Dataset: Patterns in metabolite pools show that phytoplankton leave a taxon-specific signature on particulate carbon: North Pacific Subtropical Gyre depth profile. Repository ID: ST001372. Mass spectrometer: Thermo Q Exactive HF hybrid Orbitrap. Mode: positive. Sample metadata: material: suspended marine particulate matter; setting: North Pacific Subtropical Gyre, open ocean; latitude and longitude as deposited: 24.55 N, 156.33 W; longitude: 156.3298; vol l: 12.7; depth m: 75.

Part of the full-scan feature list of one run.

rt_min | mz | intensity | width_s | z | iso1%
1.41 | 109.065 | 3.9e4 | 68 | - | -
1.41 | 188.564 | 3.8e4 | 11 | - | -
1.42 | 123.055 | 1.7e5 | 1 | - | -
1.42 | 180.575 | 8.3e4 | 23 | - | -
1.42 | 319.137 | 4.2e4 | 6 | - | -
1.42 | 143.101 | 3.2e4 | 7 | - | -
1.42 | 239.176 | 4.7e4 | 2 | - | -
1.43 | 216.095 | 1.4e5 | 3 | - | -
1.44 | 123.056 | 1.5e5 | 2 | - | -
1.44 | 360.213 | 3.4e4 | 4 | - | -
1.45 | 183.099 | 1.6e5 | 4 | - | -
1.45 | 265.155 | 3.2e4 | 2 | - | -
1.45 | 161.117 | 5.2e4 | 4 | - | -
1.45 | 118.069 | 5.1e4 | 10 | - | -
1.46 | 170.081 | 5.7e4 | 5 | - | -
1.46 | 214.901 | 3.9e4 | 17 | - | -
1.47 | 230.060 | 1.0e5 | 3 | - | -
1.47 | 246.037 | 7.6e4 | 2 | - | -
1.48 | 123.056 | 1.6e5 | 3 | - | -
1.48 | 248.132 | 4.6e4 | 5 | - | -
1.49 | 125.108 | 3.6e4 | 19 | - | -
1.50 | 253.119 | 1.6e5 | 5 | - | -
1.50 | 229.155 | 6.8e4 | 9 | - | -
1.50 | 231.121 | 2.2e5 | 3 | - | -
1.50 | 209.138 | 5.6e4 | 2 | - | -
1.51 | 223.108 | 1.2e5 | 5 | - | -
1.52 | 181.128 | 6.9e4 | 2 | - | -
1.52 | 343.714 | 3.7e4 | 2 | - | -
1.52 | 180.136 | 3.5e4 | 3 | - | -
1.53 | 283.087 | 5.2e4 | 2 | - | -
1.53 | 201.110 | 1.4e5 | 2 | - | -
1.54 | 120.081 | 4.8e4 | 16 | - | -
1.54 | 196.083 | 4.1e5 | 2 | - | -
1.54 | 280.129 | 4.6e4 | 6 | - | -
1.55 | 127.050 | 1.1e5 | 2 | - | -
1.55 | 194.068 | 9.4e4 | 2 | - | -
1.55 | 294.179 | 3.8e4 | 3 | - | -
1.55 | 212.078 | 3.6e4 | 1 | - | -
1.56 | 229.105 | 1.9e5 | 3 | - | -
1.56 | 231.171 | 1.6e5 | 6 | - | -
1.56 | 185.079 | 3.7e4 | 2 | - | -
1.56 | 110.522 | 5.0e4 | 15 | - | -
1.57 | 303.105 | 9.4e4 | 7 | - | -
1.57 | 245.100 | 5.4e4 | 4 | - | -
1.58 | 171.099 | 1.4e5 | 3 | - | -
1.58 | 207.029 | 3.7e4 | 5 | - | -
1.58 | 117.055 | 1.4e5 | 4 | - | -
1.59 | 110.522 | 5.7e4 | 4 | - | -
1.59 | 155.994 | 4.1e4 | 6 | - | -
1.60 | 328.197 | 3.9e4 | 2 | - | -
1.61 | 356.192 | 3.4e4 | 3 | - | -
1.61 | 99.045 | 3.4e5 | 3 | - | -
1.61 | 141.047 | 3.0e5 | 1 | - | -
1.61 | 127.051 | 2.9e5 | 6 | - | -
1.61 | 305.100 | 2.3e5 | 3 | 1 | 13
1.61 | 111.044 | 2.2e5 | 1 | - | -
1.61 | 123.056 | 1.9e5 | 16 | - | -
1.61 | 109.029 | 1.8e5 | 1 | - | -
1.61 | 145.061 | 1.6e5 | 124 | - | -
1.61 | 170.027 | 1.4e5 | 188 | - | -
1.61 | 145.050 | 1.4e5 | 2 | - | -
1.61 | 129.055 | 1.3e5 | 2 | - | -
1.61 | 96.081 | 1.2e5 | 133 | - | -
1.61 | 310.186 | 1.1e5 | 3 | - | -
1.61 | 230.085 | 1.0e5 | 18 | - | -
1.61 | 126.055 | 9.9e4 | 1 | - | -
1.61 | 167.107 | 7.9e4 | 28 | - | -
1.61 | 115.039 | 7.9e4 | 3 | - | -
1.61 | 347.132 | 7.8e4 | 3 | - | -
1.61 | 153.049 | 6.9e4 | 3 | - | -
1.61 | 161.081 | 6.7e4 | 3 | - | -
1.61 | 321.116 | 5.9e4 | 4 | - | -
1.61 | 157.086 | 4.6e4 | 36 | - | -
1.61 | 113.035 | 4.4e4 | 4 | - | -
1.61 | 169.097 | 4.3e4 | 5 | - | -
1.61 | 115.089 | 4.1e4 | 2 | - | -
1.61 | 101.035 | 4.0e4 | 89 | - | -
1.61 | 141.055 | 4.0e4 | 7 | - | -
1.61 | 129.122 | 3.2e4 | 22 | - | -
1.62 | 392.288 | 2.1e5 | 207 | - | -
1.62 | 344.192 | 6.3e4 | 4 | - | -
1.62 | 225.110 | 6.1e4 | 16 | - | -
1.62 | 300.166 | 5.7e4 | 3 | - | -
1.62 | 311.108 | 4.0e4 | 3 | - | -
1.62 | 283.175 | 5.1e5 | 3 | 1 | 11
1.62 | 328.233 | 2.6e5 | 3 | - | -
1.62 | 300.202 | 2.3e5 | 2 | 1 | 13
1.62 | 237.124 | 1.4e5 | 4 | - | -
1.62 | 228.073 | 9.1e4 | 2 | - | -
1.62 | 216.049 | 8.0e4 | 2 | - | -
1.62 | 294.145 | 5.3e4 | 5 | - | -
1.62 | 195.075 | 5.0e4 | 3 | - | -
1.62 | 166.087 | 3.3e4 | 14 | - | -
1.63 | 124.042 | 4.5e5 | 6 | 1 | 5
1.63 | 126.972 | 4.2e5 | 1 | - | -
1.63 | 111.021 | 3.9e5 | 7 | - | -
1.63 | 115.965 | 2.5e5 | 6 | - | -
1.63 | 167.999 | 2.3e5 | 1 | - | -
1.63 | 99.513 | 2.2e5 | 5 | - | -
1.63 | 184.986 | 1.4e5 | 7 | - | -
1.63 | 141.984 | 1.3e5 | 5 | - | -
1.63 | 165.983 | 1.0e5 | 3 | - | -
1.63 | 195.994 | 9.7e4 | 2 | - | -
1.63 | 144.982 | 9.3e4 | 5 | - | -
1.63 | 117.960 | 9.2e4 | 7 | - | -
1.63 | 174.957 | 9.2e4 | 7 | - | -
1.63 | 100.511 | 7.0e4 | 7 | - | -
1.63 | 244.958 | 6.0e4 | 7 | - | -
1.63 | 156.991 | 2.1e5 | 7 | - | -
1.63 | 112.018 | 1.5e5 | 7 | - | -
1.63 | 181.122 | 3.3e4 | 20 | - | -
1.64 | 221.942 | 3.4e4 | 5 | - | -
1.65 | 267.135 | 7.1e4 | 4 | - | -
1.65 | 319.137 | 1.3e5 | 3 | - | -
1.65 | 109.023 | 1.0e5 | 5 | - | -
1.66 | 139.988 | 3.0e5 | 7 | - | -
1.66 | 149.941 | 2.6e5 | 6 | - | -
1.66 | 111.969 | 2.6e5 | 5 | - | -
1.66 | 152.995 | 2.2e5 | 6 | - | -
1.66 | 131.930 | 1.9e5 | 6 | - | -
1.66 | 110.522 | 1.5e5 | 4 | - | -
1.66 | 90.948 | 1.0e5 | 6 | - | -
1.66 | 114.965 | 9.3e4 | 5 | - | -
1.66 | 170.985 | 8.3e4 | 6 | - | -
1.66 | 151.938 | 8.2e4 | 7 | - | -
1.66 | 155.992 | 7.6e4 | 6 | - | -
1.66 | 196.017 | 6.5e4 | 5 | - | -
1.66 | 170.961 | 6.0e4 | 7 | - | -
1.66 | 138.996 | 5.9e4 | 5 | - | -
1.66 | 294.000 | 5.4e4 | 6 | - | -
1.66 | 159.969 | 4.5e5 | 7 | - | -
1.66 | 213.983 | 1.4e5 | 6 | - | -
1.66 | 180.990 | 9.7e4 | 7 | - | -
1.66 | 184.540 | 7.4e4 | 4 | - | -
1.66 | 97.515 | 6.4e4 | 5 | - | -
1.66 | 133.927 | 5.6e4 | 7 | - | -
1.66 | 226.975 | 4.8e4 | 8 | - | -
1.66 | 215.980 | 4.5e4 | 6 | - | -
1.66 | 175.535 | 3.4e4 | 2 | - | -
1.67 | 259.116 | 2.3e5 | 3 | 1 | 10
1.67 | 196.048 | 1.3e5 | 7 | - | -
1.67 | 302.197 | 1.0e5 | 3 | - | -
1.67 | 219.123 | 5.7e4 | 4 | - | -
1.67 | 349.147 | 5.5e4 | 6 | - | -
1.67 | 282.192 | 5.1e4 | 3 | - | -
1.69 | 303.142 | 7.2e4 | 3 | - | -
1.69 | 213.110 | 1.2e5 | 4 | - | -
1.69 | 281.150 | 8.1e4 | 5 | - | -
1.69 | 180.575 | 4.3e4 | 3 | - | -
1.69 | 258.170 | 4.2e4 | 3 | - | -
1.70 | 295.129 | 1.3e5 | 6 | 1 | 22
1.70 | 102.092 | 3.8e5 | 9 | - | -
1.73 | 180.575 | 4.9e4 | 2 | - | -
1.74 | 136.062 | 4.3e5 | 4 | - | -
1.74 | 216.096 | 1.2e5 | 33 | - | -
1.74 | 245.136 | 7.3e4 | 4 | - | -
1.76 | 213.283 | 4.2e4 | 7 | - | -
1.76 | 303.884 | 3.4e4 | 1 | - | -
1.76 | 134.064 | 4.3e4 | 8 | - | -
1.77 | 180.575 | 4.0e4 | 4 | - | -
1.77 | 238.202 | 5.7e4 | 5 | - | -
1.77 | 118.069 | 5.2e4 | 15 | - | -
1.77 | 218.139 | 4.3e4 | 3 | - | -
1.77 | 151.076 | 3.6e4 | 149 | - | -
1.77 | 188.564 | 3.2e4 | 20 | - | -
1.79 | 193.144 | 5.4e4 | 6 | - | -
1.79 | 114.074 | 1.6e5 | 4 | - | -
1.81 | 171.101 | 3.6e4 | 3 | - | -
1.81 | 127.050 | 1.3e5 | 3 | - | -
1.82 | 162.149 | 3.2e4 | 1 | - | -
1.83 | 246.170 | 1.8e5 | 4 | 1 | 13
1.83 | 213.283 | 4.3e4 | 12 | - | -
1.83 | 144.138 | 3.4e4 | 44 | - | -
1.85 | 334.685 | 4.4e4 | 3 | - | -
1.85 | 157.086 | 4.2e4 | 9 | - | -
1.87 | 259.100 | 1.2e5 | 4 | - | -
1.87 | 210.998 | 8.9e4 | 7 | - | -
1.87 | 124.041 | 2.6e5 | 10 | - | -
1.87 | 197.081 | 5.6e4 | 4 | - | -
1.87 | 157.086 | 4.4e4 | 11 | - | -
1.88 | 407.093 | 7.1e4 | 3 | - | -
1.88 | 121.029 | 3.9e4 | 11 | - | -
1.88 | 385.111 | 1.5e5 | 3 | - | -
1.88 | 167.034 | 4.0e4 | 7 | - | -
1.90 | 183.102 | 7.1e4 | 10 | - | -
1.90 | 245.161 | 3.9e4 | 4 | - | -
1.90 | 401.251 | 3.2e4 | 2 | - | -
1.91 | 118.069 | 4.7e4 | 6 | - | -
1.92 | 333.156 | 3.5e4 | 4 | - | -
1.93 | 191.090 | 5.1e5 | 3 | 1 | 7
1.93 | 208.116 | 4.5e5 | 3 | 1 | 7
1.93 | 259.115 | 9.1e4 | 3 | - | -
1.93 | 192.093 | 5.6e4 | 3 | - | -
1.93 | 132.081 | 5.1e4 | 3 | - | -
1.93 | 209.120 | 4.5e4 | 3 | - | -
1.93 | 253.165 | 3.4e4 | 2 | - | -
1.93 | 146.060 | 1.7e5 | 3 | 1 | 14
1.93 | 227.079 | 9.0e4 | 3 | - | -
1.93 | 144.081 | 7.0e4 | 3 | - | -
1.93 | 275.147 | 6.5e4 | 4 | - | -
